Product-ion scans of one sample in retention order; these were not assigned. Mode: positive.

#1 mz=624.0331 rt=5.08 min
475.9922   3 / 477.9890   5 / 540.0057   14 / 558.0166   5 / 622.0288   100

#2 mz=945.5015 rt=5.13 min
110.0714   12 / 155.0788   12 / 163.0649   17 / 193.1615   12 / 199.1642   15 / 215.1767   12 / 219.1733   13 / 245.1833   17 / 325.1079   18 / 327.2784   13 / 351.2382   12 / 354.1725   14 / 363.2975   12 / 381.3205   19 / 403.3374   12 / 409.3409   14 / 415.2503   13 / 421.3417   76 / 422.3495   23 / 439.3528   100 / 440.3572   20 / 457.3637   14 / 458.3642   13 / 481.1189   12 / 517.2413   12 / 587.4118   13 / 603.2582   13 / 616.3701   13 / 625.2149   12 / 677.3196   12 / 689.9330   12 / 718.3942   14 / 741.3389   13 / 789.8303   13 / 856.3701   12 / 913.1633   12

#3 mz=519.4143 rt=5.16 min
120.0740   19 / 136.0650   13 / 146.0608   15 / 156.0713   15 / 157.1025   24 / 159.1123   13 / 175.1120   14 / 175.1441   16 / 185.1310   25 / 199.1466   12 / 206.0788   16 / 210.1433   14 / 237.1326   18 / 245.1023   13 / 253.1183   17 / 269.0759   13 / 270.0800   16 / 285.1890   19 / 317.1159   12 / 351.2495   12 / 367.2120   13 / 372.0638   21 / 384.2291   13 / 415.1530   13 / 425.2392   14 / 427.1418   12 / 437.2933   14 / 444.1161   12 / 448.3390   28 / 449.3371   15 / 488.3576   12 / 516.2928   15 / 517.2730   18 / 517.3279   14 / 517.3971   15 / 519.4119   100

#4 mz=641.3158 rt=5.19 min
101.0252   8 / 145.0153   7 / 145.0489   8 / 184.1533   7 / 203.1166   7 / 207.1163   10 / 234.1355   7 / 254.0769   9 / 279.0929   8 / 287.1430   10 / 299.1422   10 / 303.1705   8 / 345.1428   100 / 346.1480   13 / 347.1574   12 / 348.1047   7 / 355.0718   8 / 355.1921   8 / 359.1729   9 / 375.2029   10 / 406.1330   8 / 456.2902   7 / 467.1836   8 / 470.2300   10 / 471.2345   13 / 472.2425   32 / 473.2460   11 / 474.1785   7 / 482.2283   8 / 514.2161   11 / 516.2350   12 / 599.2838   19 / 602.0141   12 / 622.0208   12 / 625.1951   7 / 641.3109   8

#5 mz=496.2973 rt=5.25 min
125.0014   15 / 145.1011   13 / 147.0461   11 / 151.0723   8 / 156.1525   8 / 161.0599   18 / 161.1079   8 / 177.0500   9 / 179.9402   9 / 180.1038   8 / 184.0713   100 / 185.0759   10 / 211.1401   12 / 236.1039   10 / 239.1442   9 / 253.1659   8 / 260.1644   9 / 269.1226   10 / 273.1361   11 / 277.0552   9 / 315.0779   10 / 325.1566   9 / 345.1812   9 / 356.2955   8 / 357.0794   9 / 362.0891   8 / 368.2196   9 / 371.1738   9 / 380.3633   9 / 385.2422   9 / 399.1138   10 / 459.8512   8 / 475.3808   12 / 476.3945   14 / 493.3957   8 / 494.3984   16

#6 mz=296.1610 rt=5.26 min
110.0615   22 / 124.0761   27 / 125.0827   21 / 126.0885   26 / 136.0734   26 / 143.0625   14 / 149.0770   23 / 164.0684   78 / 166.0853   17 / 169.0160   20 / 179.0916   19 / 180.1025   23 / 183.0127   14 / 189.0480   15 / 197.1031   23 / 211.0758   21 / 211.1221   58 / 212.1258   25 / 213.1308   17 / 225.1349   42 / 226.1377   18 / 236.1498   14 / 238.1409   15 / 238.8550   16 / 239.1548   19 / 240.1557   15 / 265.1294   17 / 269.1264   24 / 270.1358   23 / 271.1444   24 / 272.1479   16 / 275.1603   14 / 282.1470   17 / 283.1374   29 / 284.1436   17 / 285.1593   100

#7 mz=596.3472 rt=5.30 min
271.1444   3 / 285.1570   5 / 343.1627   43 / 344.1705   100 / 345.1747   51 / 346.1754   10 / 468.2476   16 / 469.2523   25 / 470.2609   25 / 471.2673   7 / 593.3294   22 / 594.3328   33 / 596.3400   5

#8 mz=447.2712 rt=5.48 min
95.0580   41 / 110.0731   83 / 112.0550   29 / 118.0834   31 / 133.1028   37 / 136.0638   67 / 144.9962   28 / 145.0993   88 / 149.0648   27 / 150.0592   54 / 155.0885   42 / 156.0748   81 / 166.0706   28 / 173.1275   58 / 178.0551   29 / 179.1216   29 / 203.1750   38 / 205.1229   38 / 221.1515   34 / 231.1534   30 / 252.1031   29 / 254.9933   28 / 270.0900   35 / 294.1766   38 / 304.0691   28 / 308.2374   28 / 352.1902   39 / 365.0986   28 / 399.2650   35 / 404.2928   100 / 413.3102   33 / 422.1819   35 / 430.3251   70 / 431.3171   36 / 432.2864   30 / 447.2728   59

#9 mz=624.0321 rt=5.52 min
477.9886   6 / 540.0055   14 / 558.0157   4 / 622.0289   100

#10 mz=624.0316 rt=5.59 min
393.9688   3 / 477.9884   6 / 540.0050   11 / 558.0156   4 / 622.0283   100 / 624.0333   3

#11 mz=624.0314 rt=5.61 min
475.9911   3 / 477.9883   5 / 540.0057   10 / 558.0153   3 / 622.0286   100

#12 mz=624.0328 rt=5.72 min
477.9874   6 / 540.0049   13 / 558.0142   4 / 622.0286   100 / 624.0324   4

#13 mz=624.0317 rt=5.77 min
477.9884   5 / 540.0054   12 / 558.0154   3 / 622.0291   100 / 624.0328   3

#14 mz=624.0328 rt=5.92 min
477.9882   5 / 540.0050   11 / 558.0164   4 / 622.0287   100

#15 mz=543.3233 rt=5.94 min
62.9507   14 / 111.0481   13 / 119.0868   13 / 130.0847   13 / 143.0972   13 / 147.0428   13 / 147.1208   17 / 161.1307   12 / 184.0713   25 / 190.1375   12 / 198.0896   13 / 199.1516   15 / 202.1183   13 / 215.1394   17 / 218.2001   12 / 231.1275   12 / 287.1240   12 / 287.2005   12 / 337.2516   12 / 385.8090   14 / 392.2387   12 / 404.2246   17 / 427.2123   13 / 429.2555   13 / 429.2969   13 / 445.2682   14 / 445.3778   19 / 446.3787   19 / 499.3348   23 / 500.3377   23 / 519.6161   12 / 525.1747   13 / 526.3427   16 / 541.2971   25 / 541.3841   14 / 543.3271   100

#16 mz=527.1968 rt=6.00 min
123.0812   28 / 125.0608   21 / 131.0785   30 / 159.1270   36 / 197.1299   43 / 202.0531   25 / 209.1339   36 / 255.2093   30 / 257.1524   37 / 273.2210   22 / 291.1566   31 / 331.0763   43 / 337.2460   23 / 355.2582   40 / 377.2309   24 / 389.2566   21 / 393.2115   57 / 394.2169   27 / 395.2532   31 / 411.2162   84 / 412.2224   24 / 414.2372   21 / 415.3137   22 / 418.6763   27 / 427.2241   26 / 429.2271   100 / 447.2403   92 / 452.2602   21 / 465.2585   46 / 491.1803   56 / 506.3145   21 / 509.1835   45 / 509.2842   23 / 512.3232   24 / 525.2914   53 / 527.1912   62

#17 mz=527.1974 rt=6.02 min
128.8979   27 / 147.1199   34 / 159.1164   53 / 163.1503   35 / 183.1580   29 / 199.1525   34 / 200.1114   29 / 217.0960   27 / 226.1769   28 / 231.1303   44 / 269.1486   27 / 281.2383   26 / 288.1624   31 / 308.0777   34 / 335.2296   26 / 341.1330   26 / 355.2583   87 / 374.9872   26 / 393.2129   65 / 397.2002   32 / 411.2215   84 / 412.2175   100 / 429.2227   99 / 447.2361   71 / 448.2590   35 / 449.2557   31 / 465.2670   27 / 485.3275   52 / 486.2224   26 / 509.1836   37 / 511.2073   30 / 512.2878   32 / 517.6170   28 / 524.2705   27 / 525.2922   35 / 527.1986   82

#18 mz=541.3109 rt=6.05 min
107.0848   14 / 145.1016   15 / 152.0709   14 / 161.1340   14 / 181.0551   14 / 182.0715   14 / 184.0711   22 / 185.1282   14 / 187.1551   29 / 197.0991   16 / 199.1464   24 / 211.1485   14 / 261.0703   16 / 274.1509   15 / 275.6922   14 / 286.7552   14 / 334.9892   14 / 335.2092   16 / 355.2633   29 / 364.1482   14 / 390.2662   21 / 409.1795   18 / 418.1713   16 / 428.7250   16 / 429.2329   20 / 429.2938   19 / 440.1154   16 / 445.2173   17 / 445.3789   47 / 447.2449   33 / 465.2416   17 / 488.2425   14 / 498.3211   20 / 499.3298   26 / 527.2002   32 / 541.3087   100

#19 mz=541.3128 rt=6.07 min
102.9325   15 / 115.0836   16 / 131.0823   25 / 134.0374   15 / 135.1138   15 / 171.1141   19 / 173.1366   21 / 175.0773   17 / 181.1221   33 / 184.0722   34 / 185.0971   17 / 187.1473   24 / 244.1819   15 / 270.1324   15 / 282.2237   15 / 306.0399   15 / 315.2086   21 / 332.1505   15 / 353.2366   23 / 355.2544   20 / 373.2657   20 / 396.1624   15 / 409.1838   25 / 429.2255   25 / 445.3742   26 / 481.3318   17 / 483.2604   17 / 486.2313   16 / 497.2879   16 / 523.2887   22 / 524.3107   15 / 527.1941   20 / 533.2967   16 / 539.2895   28 / 539.3450   23 / 541.3127   100

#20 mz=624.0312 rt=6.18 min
393.9696   3 / 477.9880   5 / 540.0049   12 / 558.0168   4 / 622.0287   100

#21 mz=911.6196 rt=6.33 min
173.1293   15 / 177.1644   9 / 187.1461   14 / 191.1430   10 / 193.1577   11 / 201.1633   16 / 215.1424   11 / 219.1326   11 / 221.1512   18 / 229.1572   16 / 237.1482   9 / 247.1675   11 / 263.1608   9 / 355.2610   49 / 356.2611   18 / 373.2723   38 / 374.2734   12 / 403.2957   12 / 405.3165   17 / 421.3096   33 / 422.3081   11 / 439.3143   32 / 440.3159   20 / 441.3331   10 / 449.3043   36 / 457.3265   38 / 458.3289   13 / 467.3133   100 / 468.3153   26 / 485.3245   62 / 486.3238   31 / 487.3326   9 / 501.3091   9 / 503.3342   46 / 504.3389   17 / 505.3378   11

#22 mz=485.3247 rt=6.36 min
93.0735   32 / 95.0860   34 / 111.0833   41 / 119.0846   65 / 121.1022   41 / 131.0837   44 / 133.1020   63 / 135.1175   35 / 145.0995   36 / 147.1170   79 / 149.1322   35 / 157.1033   40 / 159.1181   78 / 161.1300   35 / 163.1470   51 / 171.1142   43 / 173.1304   100 / 175.1483   55 / 177.1634   35 / 181.0989   35 / 183.1139   39 / 184.0731   33 / 185.1315   42 / 187.1473   91 / 189.1631   38 / 199.1478   33 / 201.1266   44 / 201.1614   38 / 203.1762   78 / 215.1794   60 / 219.1372   49 / 221.1495   52 / 229.1628   41 / 273.1485   42 / 406.3158   39 / 467.3181   42

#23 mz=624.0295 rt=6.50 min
393.9687   3 / 477.9871   6 / 540.0054   12 / 558.0128   4 / 622.0280   100

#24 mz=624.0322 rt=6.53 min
477.9896   6 / 540.0046   12 / 558.0153   4 / 622.0283   100

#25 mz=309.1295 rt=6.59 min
92.9844   15 / 105.0677   15 / 111.0460   16 / 123.0106   15 / 130.9941   28 / 131.0858   16 / 138.9401   15 / 149.0202   14 / 155.0725   24 / 161.1300   15 / 167.0810   16 / 170.1045   16 / 173.1314   16 / 177.0979   14 / 179.0390   14 / 179.0908   14 / 186.0461   17 / 186.0922   17 / 194.1076   15 / 195.1149   20 / 207.1373   19 / 211.0743   18 / 214.1096   16 / 220.1359   21 / 223.1432   15 / 224.1284   15 / 226.1188   15 / 233.1010   15 / 234.1021   14 / 241.1613   18 / 243.0935   15 / 253.2039   15 / 267.1510   17 / 281.1749   16 / 291.2077   17 / 309.1273   100

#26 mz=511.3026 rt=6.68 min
107.0455   8 / 135.1134   12 / 157.1084   13 / 161.0979   13 / 161.1294   10 / 171.1184   9 / 187.1507   11 / 189.1661   12 / 199.0713   9 / 204.1465   9 / 269.1881   10 / 334.1516   9 / 336.9265   9 / 355.2639   10 / 372.1870   11 / 373.2750   13 / 391.3289   8 / 411.2200   10 / 413.2635   29 / 414.2668   9 / 427.2079   10 / 429.2329   12 / 429.2966   11 / 436.2665   14 / 463.2195   10 / 465.2432   17 / 467.3006   11 / 468.3016   11 / 469.3297   10 / 475.8214   10 / 479.2746   10 / 492.2714   12 / 494.3268   14 / 509.3174   75 / 509.5757   9 / 511.3001   100

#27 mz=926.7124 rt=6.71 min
110.0691   8 / 129.1024   16 / 136.0740   14 / 159.0919   16 / 169.1274   9 / 173.1321   10 / 183.1474   9 / 227.1004   21 / 288.1243   8 / 355.1599   9 / 385.2248   8 / 387.1492   10 / 418.3102   8 / 452.7689   8 / 471.3000   15 / 478.7824   8 / 490.2114   12 / 499.3080   8 / 590.8325   8 / 609.3680   8 / 635.3031   9 / 637.3030   10 / 646.3465   8 / 652.1021   9 / 676.8025   8 / 701.9041   8 / 713.3572   8 / 723.4025   8 / 728.8536   9 / 781.0853   9 / 787.1375   8 / 809.4380   8 / 834.2216   8 / 890.4894   8 / 924.7049   10 / 926.7157   100

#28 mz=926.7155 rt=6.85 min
120.0791   6 / 129.1001   15 / 173.1279   7 / 176.1481   9 / 186.1248   7 / 187.1471   6 / 203.1750   7 / 212.0991   6 / 249.1557   7 / 259.1700   7 / 274.0950   7 / 355.2602   51 / 356.2668   18 / 373.2727   37 / 374.2746   18 / 391.3027   6 / 435.2790   10 / 435.3102   7 / 436.2847   6 / 453.3068   18 / 467.2169   7 / 471.3121   21 / 472.3112   10 / 484.2117   8 / 499.2823   9 / 517.2234   9 / 517.3093   23 / 518.3165   11 / 519.3334   9 / 539.2936   8 / 576.1315   6 / 645.2739   6 / 733.3842   7 / 787.1144   6 / 907.1656   6 / 926.7137   100

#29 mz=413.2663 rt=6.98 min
105.0686   25 / 107.0661   15 / 107.0873   18 / 113.0600   13 / 118.0815   13 / 121.0945   19 / 131.0822   24 / 143.0891   24 / 148.1235   15 / 159.1181   34 / 161.1312   37 / 167.1016   13 / 169.1078   14 / 175.1477   14 / 185.0121   17 / 189.1675   24 / 200.1678   14 / 201.1670   13 / 210.1385   14 / 213.1606   25 / 215.1826   30 / 235.0989   14 / 238.0590   13 / 254.2025   15 / 261.1904   30 / 271.2064   16 / 276.1383   14 / 305.1305   13 / 316.1669   16 / 357.2715   33 / 366.3087   18 / 394.2695   13 / 395.2949   21 / 397.3046   30 / 411.2693   13 / 413.2678   100

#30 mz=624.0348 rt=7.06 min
455.9858   3 / 477.9883   5 / 540.0040   10 / 558.0154   4 / 622.0289   100

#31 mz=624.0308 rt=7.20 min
477.9876   5 / 540.0046   12 / 558.0167   5 / 622.0280   100

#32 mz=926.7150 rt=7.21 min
120.0790   4 / 129.1025   3 / 161.0895   3 / 173.1251   4 / 201.0857   3 / 228.1057   2 / 242.1408   2 / 244.1313   3 / 253.1609   2 / 270.1575   2 / 424.2249   3 / 435.2709   3 / 447.2328   2 / 512.2523   2 / 547.8773   2 / 652.0460   2 / 680.2809   3 / 688.3661   3 / 697.0245   2 / 703.3651   2 / 707.3240   2 / 764.0421   2 / 818.3804   3 / 825.4382   2 / 839.7718   2 / 856.0853   3 / 861.2757   3 / 864.8832   2 / 875.4305   2 / 906.6680   2 / 907.6921   4 / 908.5258   3 / 908.7065   3 / 909.6932   3 / 924.6967   5 / 926.7166   100

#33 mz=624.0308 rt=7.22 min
477.9877   4 / 540.0050   12 / 558.0167   4 / 622.0291   100

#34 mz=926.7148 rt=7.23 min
110.0716   1 / 120.0849   1 / 129.1025   1 / 148.0556   1 / 159.0895   1 / 184.0696   1 / 197.1293   1 / 221.0847   1 / 229.1606   1 / 260.1501   1 / 265.0904   1 / 274.0982   1 / 286.1422   1 / 308.1987   1 / 353.2515   1 / 425.3772   1 / 448.3354   1 / 449.3236   1 / 453.1920   1 / 495.3042   1 / 497.2130   1 / 507.2821   1 / 564.2806   1 / 590.0935   1 / 598.2955   1 / 681.8957   1 / 728.3976   1 / 777.3512   1 / 785.2896   1 / 890.6951   1 / 908.7062   2 / 909.6960   3 / 909.7695   1 / 924.6978   3 / 924.9987   1 / 926.7159   100

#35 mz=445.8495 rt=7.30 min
105.0702   81 / 112.0571   39 / 114.0526   39 / 121.1008   47 / 122.0699   42 / 129.0562   45 / 131.0850   40 / 143.0854   56 / 151.0752   44 / 159.1170   57 / 169.1005   39 / 171.1131   49 / 177.0967   58 / 183.1474   42 / 193.1185   54 / 199.1049   40 / 199.1499   40 / 202.1581   49 / 231.1729   43 / 234.1935   45 / 253.1903   43 / 255.2113   57 / 260.0810   39 / 269.1899   59 / 289.2165   60 / 325.2122   60 / 332.1433   54 / 332.7239   39 / 352.0782   39 / 352.1827   39 / 394.1804   40 / 395.2955   46 / 398.2648   42 / 429.3302   42 / 443.2896   100 / 444.2876   62

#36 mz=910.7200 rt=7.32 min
102.0559   6 / 129.1011   7 / 155.0818   7 / 167.0785   8 / 169.1283   5 / 173.1300   7 / 201.1247   7 / 411.2392   6 / 413.1980   5 / 413.2632   7 / 415.2410   7 / 419.3300   5 / 441.3673   10 / 469.1979   7 / 484.2104   8 / 504.8200   6 / 517.2623   7 / 517.3145   10 / 519.2525   8 / 523.2924   6 / 527.2520   6 / 563.0790   6 / 585.3398   6 / 628.6785   5 / 649.7407   5 / 757.0550   6 / 772.0781   6 / 815.4390   6 / 818.8130   5 / 821.4575   7 / 846.5388   6 / 848.6826   6 / 903.5129   8 / 907.5052   6 / 908.7036   7 / 910.7172   100

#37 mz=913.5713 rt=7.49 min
413.2656   100 / 414.2661   21 / 415.2705   5 / 523.2993   12 / 524.2996   3 / 525.3033   3 / 910.7225   10 / 911.7253   11

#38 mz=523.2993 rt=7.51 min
105.0697   20 / 131.0534   15 / 132.0912   16 / 147.0814   14 / 172.1246   16 / 175.1168   15 / 185.1350   14 / 202.1635   14 / 203.1806   19 / 210.1154   14 / 226.1680   14 / 233.1894   17 / 317.1053   15 / 320.2709   15 / 336.4041   16 / 356.2542   19 / 388.1932   16 / 391.1869   14 / 399.1508   18 / 410.2609   17 / 413.1037   14 / 415.1774   26 / 430.2451   20 / 435.2389   17 / 447.2397   21 / 449.2689   31 / 461.3016   15 / 465.2542   21 / 472.2785   14 / 474.2445   16 / 479.3135   15 / 483.3388   31 / 496.7897   15 / 502.2698   14 / 507.7440   15 / 523.2999   100

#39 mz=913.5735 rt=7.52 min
120.0816   6 / 150.0700   4 / 216.0991   6 / 244.1219   6 / 310.1199   6 / 411.2510   10 / 412.2488   10 / 412.7438   5 / 413.2628   100 / 414.2692   25 / 415.2709   10 / 419.1610   4 / 431.2615   7 / 439.3143   5 / 440.1699   5 / 441.3604   7 / 445.2115   5 / 523.3034   16 / 524.2973   5 / 525.3163   6 / 526.3235   8 / 575.9689   5 / 581.3836   5 / 590.0921   5 / 629.3273   5 / 634.3549   4 / 690.8431   4 / 729.4050   5 / 730.3937   4 / 749.3534   5 / 785.3859   6 / 786.7516   5 / 822.5005   6 / 909.6965   5 / 910.7215   10 / 911.7174   13

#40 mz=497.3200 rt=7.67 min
100.0812   22 / 134.1080   22 / 143.0781   28 / 145.1042   28 / 147.1126   23 / 149.0954   39 / 156.0479   21 / 161.1320   27 / 171.1195   39 / 173.1345   23 / 187.1086   34 / 189.1628   27 / 217.1535   22 / 219.1681   27 / 229.1557   28 / 331.2115   22 / 333.6718   22 / 342.2808   28 / 355.7754   24 / 376.1942   24 / 382.1155   21 / 391.2930   24 / 393.3237   24 / 396.3158   24 / 404.9369   22 / 410.8420   31 / 413.2590   31 / 419.8401   24 / 437.3064   32 / 455.3216   24 / 465.3065   21 / 471.2561   21 / 479.3094   30 / 483.3140   23 / 495.3098   61 / 497.3177   100

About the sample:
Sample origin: Mus musculus
Acquired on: maXis
Preparation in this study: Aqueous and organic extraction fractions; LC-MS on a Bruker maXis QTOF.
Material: stool
Extract: aqueous
Dataset: Mouse dataset
Repository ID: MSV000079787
